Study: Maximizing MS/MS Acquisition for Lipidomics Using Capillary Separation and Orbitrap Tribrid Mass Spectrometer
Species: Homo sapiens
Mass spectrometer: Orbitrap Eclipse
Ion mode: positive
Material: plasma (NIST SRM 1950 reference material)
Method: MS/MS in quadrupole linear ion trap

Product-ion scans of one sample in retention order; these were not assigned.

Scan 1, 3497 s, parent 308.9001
(56.9360; 135);(58.9370; 999);(116.9960; 50);(123.1330; 44);(291.2260; 59)

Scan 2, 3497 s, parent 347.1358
(54.9300; 78);(68.9400; 111);(87.0871; 42);(98.9120; 111);(100.0330; 129);(108.0291; 52);(109.0171; 53);(113.1471; 55);(120.9811; 70);(123.8951; 121);(125.0361; 40);(137.0911; 57);(142.0501; 47);(161.9150; 46);(177.0490; 55);(180.9920; 50);(194.8080; 49);(204.0170; 71);(206.0261; 57);(223.9810; 999);(227.0800; 52);(246.0690; 58);(247.1650; 47);(269.0831; 68);(269.9520; 74);(274.1560; 57);(287.0280; 136);(290.7631; 88);(292.7920; 52);(300.8840; 47);(301.2410; 84);(311.0260; 43);(319.1501; 58);(329.0380; 79)

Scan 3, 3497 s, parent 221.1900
(73.0051; 929);(91.0171; 999);(95.0521; 41)

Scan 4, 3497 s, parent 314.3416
(54.9041; 608);(56.9591; 42);(81.0141; 336);(91.0790; 999);(92.0181; 553);(99.0600; 130);(149.0031; 434);(149.9720; 345);(225.1230; 796);(225.9870; 67)

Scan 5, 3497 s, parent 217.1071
(77.0760; 216);(95.0301; 999);(104.9700; 161);(140.9230; 351);(203.0540; 40)

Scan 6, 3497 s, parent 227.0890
(55.0111; 999);(72.9771; 191);(83.0360; 521)

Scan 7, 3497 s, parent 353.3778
(54.9331; 380);(56.9160; 999);(68.9441; 631);(70.9330; 155);(83.1020; 447);(85.0520; 387);(88.9370; 172);(97.0430; 168);(99.0191; 736);(99.9521; 299);(101.1400; 126);(111.0140; 250);(121.0190; 251);(135.1661; 205);(149.9200; 90);(153.9731; 83);(160.9140; 93);(163.0840; 172);(168.8391; 115);(181.1990; 99);(183.9100; 191);(196.7930; 88);(201.1290; 84);(213.0790; 131);(227.0990; 117);(234.9071; 199);(240.7430; 144);(253.8740; 87);(258.9641; 196);(279.1950; 108);(283.1100; 207);(292.9500; 180);(293.3020; 140);(308.1591; 85);(309.2610; 177);(312.2240; 86)

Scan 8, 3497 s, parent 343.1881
(56.9420; 81);(68.8870; 102);(70.9640; 78);(73.0200; 660);(73.9820; 125);(74.9250; 241);(83.1120; 85);(90.9510; 858);(93.0430; 221);(99.0231; 183);(100.0821; 156);(100.9831; 238);(104.9890; 556);(110.9160; 74);(112.8770; 94);(114.9410; 58);(133.1510; 59);(139.1290; 63);(163.0101; 599);(173.0101; 89);(173.9651; 90);(190.9330; 78);(198.9370; 74);(201.8901; 236);(202.2530; 61);(217.2510; 62);(220.0580; 999);(238.8430; 60);(243.0491; 85);(253.0710; 58);(255.1431; 130);(265.1951; 76);(272.9370; 58);(282.8500; 121);(325.1920; 212);(327.0421; 178)

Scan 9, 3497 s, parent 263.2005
(56.9791; 400);(67.0130; 122);(70.9521; 116);(80.9470; 133);(85.0330; 225);(91.0790; 125);(95.0460; 413);(97.0300; 215);(105.0550; 104);(107.0810; 167);(109.0261; 209);(113.9601; 229);(122.9370; 223);(130.8581; 127);(131.9541; 147);(132.9780; 132);(135.0840; 233);(139.1670; 168);(144.9600; 552);(155.0660; 110);(160.9360; 473);(161.8731; 384);(162.9730; 999);(165.0270; 193);(170.9790; 213);(179.1130; 250);(187.0800; 171);(191.9481; 115);(192.9790; 119);(201.1180; 102);(203.1250; 113);(217.0511; 599);(217.9130; 257);(219.1160; 637);(235.1940; 237);(245.0631; 720)

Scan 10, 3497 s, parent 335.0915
(60.9410; 67);(80.9200; 100);(85.0300; 192);(90.9110; 73);(99.0851; 74);(111.1370; 65);(112.9800; 57);(121.0870; 484);(127.0880; 52);(141.0871; 115);(146.9581; 53);(148.9610; 999);(151.0881; 108);(163.1360; 114);(168.8530; 74);(170.8850; 87);(192.9041; 131);(197.1480; 94);(203.1950; 98);(216.9460; 115);(221.1390; 50);(225.2500; 91);(227.0970; 82);(228.9741; 87);(240.8811; 458);(252.7741; 102);(264.7060; 62);(265.0300; 61);(270.7410; 96);(272.2160; 76);(273.2390; 50);(277.1090; 55);(278.9881; 96);(288.8670; 120);(307.1090; 59);(311.8510; 71)

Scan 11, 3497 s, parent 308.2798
(58.9701; 999);(117.1490; 72);(291.0581; 41)

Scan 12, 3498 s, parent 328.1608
(57.0190; 78);(59.9331; 47);(91.1070; 93);(94.9870; 41);(97.0830; 51);(98.8830; 176);(221.0681; 706);(225.0410; 312);(233.0210; 52);(233.9581; 72);(238.9720; 999);(252.0020; 89)

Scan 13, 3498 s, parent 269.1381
(54.9610; 257);(56.9490; 128);(69.0721; 57);(71.0340; 110);(87.9761; 51);(95.1151; 63);(98.0760; 41);(99.0950; 999);(100.0750; 514);(111.8520; 43);(135.0670; 46);(158.1950; 139);(228.0010; 102)

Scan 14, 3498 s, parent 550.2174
(73.0810; 128);(74.0690; 129);(149.0011; 462);(166.9190; 338);(168.0230; 158);(221.0301; 447);(222.1041; 512);(223.1400; 678);(224.0700; 407);(224.9931; 462);(226.1010; 569);(227.1590; 254);(227.9981; 117);(239.0990; 717);(240.0300; 814);(241.1780; 999);(242.0760; 467);(254.9210; 117);(296.0940; 211);(297.0220; 320);(297.9650; 236);(298.8830; 145);(299.7831; 102);(300.1320; 290);(301.0570; 544);(301.9030; 199);(314.1220; 183);(314.9360; 94);(355.0440; 124);(356.6960; 121);(357.1300; 186);(358.0400; 101);(370.2110; 190);(370.9331; 175);(372.1090; 848);(507.2961; 114)

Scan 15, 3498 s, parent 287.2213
(62.9910; 129);(69.0770; 463);(72.9901; 98);(80.9620; 114);(97.1120; 70);(99.0210; 999);(109.0831; 49);(111.0560; 328);(113.1040; 48);(116.9750; 85);(119.0850; 78);(125.0060; 71);(127.0131; 61);(134.0050; 68);(143.1271; 64);(145.0060; 56);(149.1040; 63);(160.8260; 84);(161.9760; 392);(162.8441; 94);(164.0071; 50);(172.1791; 68);(174.0221; 84);(174.9390; 50);(185.8671; 45);(187.9990; 53);(213.0001; 100);(214.8011; 49);(217.1340; 66);(217.9051; 199);(220.1080; 47);(224.7760; 62);(229.2351; 98);(268.7060; 107);(269.0740; 120);(270.9001; 88)

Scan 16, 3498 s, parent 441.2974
(99.0141; 999);(352.1381; 420)

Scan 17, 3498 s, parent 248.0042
(57.0151; 531);(57.9570; 521);(68.9820; 352);(70.9320; 396);(73.0630; 282);(94.9520; 442);(97.0340; 543);(99.0550; 550);(107.0361; 676);(117.0210; 516);(124.9450; 341);(126.0690; 499);(128.9620; 375);(133.0750; 429);(133.8490; 220);(135.9711; 505);(141.1450; 220);(141.8841; 443);(145.1621; 218);(145.9710; 410);(151.0401; 319);(155.1150; 342);(161.9640; 332);(163.8330; 999);(165.9641; 297);(172.0361; 302);(184.9390; 574);(187.9761; 331);(190.0421; 705);(190.9200; 211);(201.8871; 231);(204.0281; 364);(205.7610; 248);(219.8050; 550);(220.2020; 281);(224.9150; 814)

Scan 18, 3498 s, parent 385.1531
(70.9921; 142);(72.9650; 99);(90.9861; 85);(100.9690; 72);(111.0430; 565);(128.9950; 999);(133.9140; 40);(147.0980; 500);(148.9030; 42);(161.8270; 71);(162.8371; 73);(167.1381; 77);(168.0961; 69);(169.8880; 51);(173.8591; 71);(218.8750; 60);(225.1150; 118);(226.0070; 193);(227.1420; 189);(227.8591; 93);(229.7690; 44);(241.1131; 108);(241.8551; 87);(246.8720; 59);(264.7951; 49);(284.1340; 40);(284.9361; 85);(298.2901; 59);(302.0640; 73);(316.0590; 41);(317.1801; 45);(355.0610; 120);(370.2940; 61)

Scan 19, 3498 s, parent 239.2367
(55.0450; 63);(56.9951; 200);(58.9070; 83);(70.9500; 48);(73.0510; 436);(74.9460; 42);(81.0790; 46);(83.0761; 97);(85.1151; 67);(89.0380; 290);(91.0640; 747);(95.0480; 147);(97.0160; 94);(105.1150; 320);(106.9521; 57);(111.0310; 109);(120.9560; 64);(123.1410; 110);(125.0220; 56);(133.0230; 108);(137.0201; 47);(143.0990; 42);(148.8900; 47);(155.0410; 73);(157.0580; 40);(160.9470; 78);(162.9371; 115);(165.0531; 58);(166.9360; 55);(175.1240; 44);(193.1871; 43);(196.9490; 65);(211.1340; 70);(221.0120; 999)

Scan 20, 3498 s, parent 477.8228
(73.0660; 252);(149.0391; 487);(149.9841; 219);(167.0850; 392);(167.8830; 161);(221.0690; 169);(222.0871; 377);(223.0921; 183);(223.9940; 314);(224.9071; 425);(225.9800; 237);(227.0630; 539);(228.2610; 169);(231.9140; 385);(239.0850; 177);(240.2120; 524);(241.1691; 263);(272.9420; 213);(275.1310; 232);(280.9730; 210);(295.0061; 163);(296.1351; 337);(296.9980; 437);(297.9931; 553);(298.9670; 327);(300.0410; 192);(301.0820; 350);(302.1250; 536);(315.9340; 234);(346.2491; 171);(354.8151; 408);(356.0851; 206);(372.0911; 999);(375.0550; 307);(420.8350; 189);(434.7511; 179)

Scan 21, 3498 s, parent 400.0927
(56.9950; 261);(66.9240; 115);(71.0150; 259);(74.0610; 151);(82.9770; 267);(84.0030; 209);(101.0890; 365);(102.0610; 232);(111.1420; 224);(112.0800; 180);(128.9940; 346);(143.0670; 187);(143.9820; 137);(146.8400; 125);(159.0320; 120);(170.9930; 134);(198.7820; 219);(199.1020; 573);(199.9871; 197);(212.8710; 149);(214.0930; 154);(215.1780; 363);(240.9520; 449);(254.0310; 140);(258.9360; 999);(259.3010; 497);(259.9830; 140);(293.0350; 129);(300.0640; 352);(327.8941; 110);(337.3521; 200);(344.1380; 163);(347.1030; 295);(363.9910; 113);(382.0050; 129);(383.2190; 293)

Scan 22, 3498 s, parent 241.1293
(55.0130; 901);(56.9650; 963);(69.0990; 999);(71.0310; 578);(72.9250; 159);(83.0660; 886);(85.0600; 698);(90.9901; 416);(94.9810; 523);(99.0830; 272);(100.0411; 349);(100.9570; 317);(108.9930; 634);(111.1451; 477);(114.1130; 413);(116.9421; 145);(121.0181; 240);(125.0901; 399);(135.0860; 358);(139.0250; 244);(141.0130; 216);(148.8400; 154);(153.0130; 372);(157.0511; 432);(159.0010; 406);(165.0790; 209);(166.8080; 243);(176.9501; 167);(181.0550; 373);(185.1040; 606);(186.9971; 296);(196.9041; 466);(205.0271; 244);(213.1451; 274);(223.0400; 625);(225.1581; 147)

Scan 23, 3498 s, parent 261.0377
(56.9731; 789);(58.9901; 314);(81.0080; 367);(83.0730; 428);(94.9690; 620);(99.1201; 172);(101.1361; 454);(107.0770; 362);(109.0331; 999);(121.1280; 434);(133.0340; 714);(135.0450; 600);(143.0010; 185);(144.1181; 188);(144.8660; 731);(148.8850; 201);(151.1410; 352);(160.9820; 757);(162.1371; 702);(162.8210; 822);(170.1450; 161);(171.1960; 163);(185.0720; 225);(188.8550; 189);(190.1890; 276);(202.9101; 235);(203.9600; 205);(216.8860; 575);(218.0741; 224);(218.8460; 370);(219.2130; 424);(221.1860; 175);(234.2740; 166);(234.8220; 218);(245.1750; 970);(246.1111; 227)

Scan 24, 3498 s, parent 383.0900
(56.9970; 88);(57.8891; 116);(77.0411; 63);(80.9420; 64);(109.0330; 97);(136.0800; 54);(143.1111; 63);(160.9741; 61);(163.8740; 59);(166.0260; 55);(170.9820; 48);(182.1360; 53);(185.0930; 118);(186.1601; 57);(213.1230; 44);(221.1770; 42);(223.2720; 50);(226.0860; 94);(233.0290; 93);(241.8111; 131);(243.0931; 43);(249.8261; 64);(259.2800; 51);(269.3250; 59);(273.0690; 154);(275.1170; 44);(296.0870; 174);(309.0060; 77);(326.9460; 139);(327.3100; 128);(340.9190; 46);(364.8770; 153);(365.2670; 123);(365.8670; 100);(366.8170; 43);(383.0951; 999)

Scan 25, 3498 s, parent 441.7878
(99.0670; 999);(101.9811; 390);(123.0820; 205);(129.8740; 105);(143.0161; 423);(164.0530; 174);(164.8650; 114);(183.2140; 96);(184.1011; 282);(201.7771; 256);(234.2921; 166);(240.7430; 89);(251.8240; 126);(259.9061; 335);(273.0330; 242);(284.8921; 103);(286.0050; 122);(296.9641; 83);(305.9130; 175);(309.0690; 124);(316.2130; 347);(323.9180; 167);(342.2870; 100);(345.1561; 174);(349.1001; 108);(353.2811; 472);(371.9141; 136);(379.1770; 126);(385.7630; 178);(388.1610; 220);(391.6611; 224);(398.0470; 186);(399.0770; 152);(399.8840; 79);(423.9440; 178);(439.9380; 288)

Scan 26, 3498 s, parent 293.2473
(56.8970; 63);(58.9691; 102);(101.1171; 999);(109.0930; 52);(123.1200; 122);(149.0130; 162);(151.0471; 50);(180.9980; 47);(221.9450; 55);(247.0940; 60);(257.1830; 59)

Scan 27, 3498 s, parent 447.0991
(56.9640; 114);(71.0601; 261);(72.9460; 162);(85.1180; 147);(91.0310; 263);(99.0580; 201);(99.9991; 87);(148.9220; 999);(166.9960; 271);(169.0021; 47);(225.0990; 66);(241.0101; 56);(314.1970; 46);(342.9021; 177);(358.4020; 47);(359.1371; 197);(359.8611; 44);(360.2350; 44);(360.9401; 681);(429.0031; 53)

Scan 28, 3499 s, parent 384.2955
(57.0050; 999);(59.0250; 784);(69.9661; 127);(70.8970; 114);(73.9121; 188);(83.0950; 238);(85.0440; 361);(93.9601; 150);(109.0071; 317);(111.1040; 169);(116.9910; 768);(121.0590; 160);(142.9660; 166);(153.0930; 119);(159.0350; 197);(161.8790; 133);(163.1581; 290);(171.0911; 170);(174.9351; 687);(202.0450; 310);(221.0060; 110);(225.9260; 167);(226.8990; 245);(242.7870; 184);(253.0780; 205);(266.2231; 192);(271.8570; 108);(302.8570; 157);(309.1521; 166);(327.9520; 208);(339.8270; 159);(352.2261; 150);(355.3860; 165);(355.8390; 333);(366.0560; 115);(367.2750; 340)

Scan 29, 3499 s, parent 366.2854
(56.8921; 999);(58.9781; 905);(81.0140; 128);(87.9970; 480);(96.8700; 116);(97.8790; 104);(98.9640; 221);(100.1310; 111);(101.1291; 769);(111.0310; 100);(115.1131; 452);(117.1260; 404);(126.1420; 120);(135.0131; 235);(137.9330; 179);(144.8751; 174);(149.9100; 139);(156.8540; 229);(174.9060; 127);(176.9200; 89);(191.0610; 113);(192.0500; 97);(205.1790; 140);(225.0620; 181);(230.8221; 98);(237.9701; 118);(253.0710; 83);(266.7360; 82);(289.2610; 97);(292.9490; 107);(304.2160; 108);(305.2180; 105);(324.3721; 175);(331.4010; 281);(333.8860; 111);(348.2501; 392)

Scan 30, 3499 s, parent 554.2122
(73.0780; 249);(167.9020; 202);(202.1470; 194);(209.1030; 275);(221.0001; 447);(222.0420; 255);(223.0481; 999);(225.1050; 628);(226.9380; 635);(228.1191; 349);(229.1850; 322);(231.0741; 221);(239.1360; 471);(240.0970; 279);(241.0440; 869);(242.0850; 912);(242.8930; 366);(295.8990; 346);(296.8611; 256);(297.9690; 348);(298.9170; 522);(299.2240; 339);(300.9481; 783);(311.0080; 230);(355.1421; 866);(357.1120; 259);(359.3400; 183);(360.9771; 201);(362.0930; 179);(365.1601; 184);(371.0421; 671);(372.0220; 328);(372.8480; 174);(373.3571; 515);(413.2771; 372);(510.0381; 739)
